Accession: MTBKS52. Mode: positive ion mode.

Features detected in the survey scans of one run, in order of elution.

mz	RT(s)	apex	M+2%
659.351	782	4.5e1	-
890.546	782	3.8e1	-
895.508	782	3.4e1	-
429.311	782	3.4e1	-
140.992	782	3.4e1	-
303.690	782	3.2e1	-
158.967	782	3.1e1	-
589.361	782	3.0e1	-
622.358	782	5.4e1	-
873.528	782	4.5e1	-
659.368	782	4.0e1	-
184.988	783	6.0e1	-
394.353	783	1.4e1	-
156.994	783	1.2e1	-
113.017	784	2.7e1	-
319.285	784	1.7e1	-
366.379	784	3.9e1	-
243.887	784	2.5e1	-
158.003	784	1.6e1	-
112.516	785	2.2e1	-
143.964	785	3.8e1	-
137.966	786	1.7e1	-
117.964	786	1.5e1	-
531.401	787	5.1e1	16
747.420	787	2.4e1	-
742.467	787	2.3e1	-
113.014	787	2.1e1	-
178.991	787	1.4e1	-
113.964	787	3.7e1	-
549.412	787	3.6e1	-
223.984	787	2.4e1	-
465.221	788	4.4e1	-
391.183	788	1.9e1	-
142.991	788	1.6e1	-
812.467	788	4.3e1	-
100.014	788	1.7e1	-
364.351	788	1.5e1	-
241.883	790	3.1e1	-
145.955	790	2.1e1	-
101.068	790	1.6e1	-
433.249	790	1.3e1	-
243.883	791	2.7e1	-
223.992	791	2.7e1	-
335.259	791	2.3e1	-
128.951	791	1.9e1	-
313.907	791	1.3e1	-
143.960	792	4.6e1	-
130.964	793	1.3e1	-
165.985	794	2.1e1	-
141.990	794	3.1e1	-
182.967	795	4.7e1	-
158.004	795	1.4e1	-
284.908	795	1.3e1	-
366.374	795	5.9e1	-
143.962	795	5.2e1	-
137.966	795	1.7e1	-
489.171	795	1.3e1	-
138.975	796	1.4e1	-
419.289	796	1.4e1	-
113.968	797	4.2e1	-
526.430	797	2.5e1	-
531.378	797	1.7e1	-
142.992	797	1.6e1	-
417.245	798	4.8e1	-
117.961	798	1.2e1	-
313.274	798	3.1e1	-
145.958	798	1.9e1	-
125.967	798	1.3e1	-
111.520	799	4.4e1	-
338.275	799	3.4e1	-
709.467	800	1.2e1	-
184.986	800	5.7e1	-
366.379	800	5.0e1	-
263.238	800	2.5e1	-
313.900	800	1.8e1	-
101.508	800	1.5e1	-
141.959	801	4.1e1	-
186.975	801	3.8e1	-
112.519	801	2.9e1	-
101.076	801	2.1e1	-
241.884	802	3.3e1	-
223.989	802	2.9e1	-
145.955	802	2.2e1	-
140.958	802	1.2e1	-
158.965	802	4.1e1	-
178.991	802	1.3e1	-
144.980	802	1.2e1	-
184.989	803	5.1e1	-
113.966	803	3.7e1	-
140.996	803	3.5e1	-
491.168	803	2.4e1	-
482.410	803	2.3e1	-
338.277	804	2.8e1	-
335.260	804	3.3e1	-
261.223	804	2.9e1	-
541.182	806	4.9e1	-
487.347	806	3.2e1	-
565.204	806	1.7e1	-
158.963	806	2.9e1	-
509.296	807	5.7e1	-
182.965	807	4.9e1	-
336.328	807	7.4e1	-
417.244	807	3.0e1	-
491.281	808	7.0e1	-
473.270	808	7.0e1	-
435.248	808	1.8e1	-
145.955	808	1.6e1	-
117.960	808	1.5e1	-
1023.469	808	3.9e1	-
165.988	808	2.4e1	-
112.516	808	1.9e1	-
443.331	808	1.8e1	-
491.274	809	6.6e1	-
111.115	809	1.3e1	-
304.978	809	5.4e1	-
366.373	809	2.9e1	-
449.259	809	2.2e1	-
948.541	809	1.6e1	-
1047.460	809	1.3e1	-
268.598	809	1.2e1	-
538.192	810	5.4e1	-
511.735	810	5.2e1	-
467.278	810	3.5e1	-
709.198	810	3.2e1	-
713.195	810	3.0e1	-
539.688	810	2.8e1	-
540.194	810	7.1e1	-
536.190	810	5.1e1	-
1019.453	810	5.0e1	-
1022.440	810	4.2e1	-
269.098	810	2.8e1	-
514.315	810	2.7e1	-
712.212	810	2.4e1	-
1503.723	810	2.1e1	-
484.270	811	5.6e1	-
947.519	811	5.4e1	-
988.524	811	2.7e1	-
1123.363	811	1.3e1	-
300.979	811	5.8e1	-
291.612	811	4.6e1	-
115.964	811	2.4e1	-
531.396	811	1.2e1	-
578.193	812	7.4e1	-
271.095	812	5.5e1	-
512.230	812	5.1e1	-
893.479	812	4.7e1	-
1023.454	812	4.6e1	-
687.114	812	1.4e1	-
711.193	812	7.0e1	-
532.364	812	3.0e1	-
443.337	812	2.8e1	-
713.206	812	2.7e1	-
780.328	812	2.2e1	-
1121.373	812	1.5e1	-
624.185	812	1.3e1	-
438.371	812	1.2e1	-
538.186	813	5.0e1	-
781.321	813	2.5e1	-
263.242	813	1.6e1	-
100.015	813	1.2e1	-
111.119	813	1.2e1	-
639.116	814	2.9e1	-
291.110	814	2.8e1	-
521.231	814	2.2e1	-
344.013	814	1.5e1	-
619.102	814	1.4e1	-
313.265	814	4.2e1	-
888.528	814	2.6e1	-
617.425	815	2.8e1	-
142.991	815	1.8e1	-
339.292	815	1.7e1	-
531.388	815	1.4e1	-
633.429	815	2.3e1	-
513.214	815	1.2e1	-
158.963	817	2.9e1	-
158.966	818	2.4e1	-
243.892	819	2.6e1	-
112.519	820	3.9e1	-
117.958	821	1.2e1	-
145.953	822	2.1e1	-
600.423	822	2.0e1	-
140.998	822	4.1e1	-
223.991	822	2.9e1	-
443.337	823	1.7e1	-
143.963	823	5.4e1	-
834.615	823	2.4e1	-
113.962	824	2.5e1	-
165.989	824	2.1e1	-
100.012	824	1.7e1	-
117.965	824	1.3e1	-
101.008	824	1.2e1	-
142.992	826	2.2e1	-
790.587	826	2.0e1	-
145.959	826	2.6e1	-
313.910	826	1.7e1	-
607.245	827	6.5e1	-
556.449	827	2.3e1	-
539.190	827	2.1e1	-
117.961	827	1.2e1	-
607.254	827	5.9e1	-
